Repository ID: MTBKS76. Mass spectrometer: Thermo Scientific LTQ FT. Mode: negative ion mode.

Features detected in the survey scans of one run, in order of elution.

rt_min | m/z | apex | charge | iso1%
78.87 | 990.692 | 1.0e4 | 1 | 72
78.87 | 826.566 | 9.2e3 | 1 | 46
78.87 | 207.060 | 8.3e3 | - | -
78.87 | 530.900 | 3.8e3 | 1 | 27
78.91 | 416.091 | 9.9e3 | 1 | 18
78.91 | 592.054 | 8.1e3 | - | -
78.91 | 833.519 | 2.5e3 | - | -
78.91 | 625.277 | 2.5e3 | - | -
78.91 | 931.535 | 2.4e3 | 1 | 57
78.91 | 569.367 | 2.1e3 | - | -
78.91 | 756.362 | 2.0e3 | - | -
78.95 | 680.554 | 4.1e3 | - | -
78.95 | 741.307 | 2.4e3 | - | -
78.95 | 757.488 | 2.4e3 | - | -
78.95 | 930.451 | 2.1e3 | - | -
78.95 | 1147.705 | 2.0e3 | - | -
78.95 | 908.469 | 1.9e3 | - | -
78.95 | 834.009 | 1.9e3 | - | -
78.99 | 460.915 | 1.4e4 | 1 | 17
78.99 | 623.280 | 4.2e3 | - | -
78.99 | 552.067 | 1.8e3 | - | -
79.04 | 462.913 | 1.8e4 | - | -
79.08 | 222.957 | 6.1e3 | - | -
79.08 | 356.935 | 2.7e3 | - | -
79.08 | 276.921 | 2.7e3 | - | -
79.08 | 278.918 | 2.5e3 | - | -
79.08 | 568.075 | 2.1e3 | - | -
79.08 | 1119.287 | 1.8e3 | - | -
79.12 | 929.538 | 2.7e3 | - | -
79.12 | 1117.289 | 2.5e3 | - | -
79.12 | 532.897 | 1.8e3 | - | -
79.21 | 288.947 | 9.8e3 | - | -
79.21 | 1000.536 | 2.0e3 | - | -
79.29 | 1015.548 | 2.1e3 | - | -
79.33 | 785.476 | 6.5e3 | 1 | 45
79.33 | 831.341 | 4.6e3 | - | -
79.33 | 823.564 | 4.1e3 | 1 | 50
79.33 | 605.410 | 3.4e3 | 1 | 40
79.33 | 959.440 | 1.9e3 | 1 | 44
79.33 | 867.548 | 1.9e3 | - | -
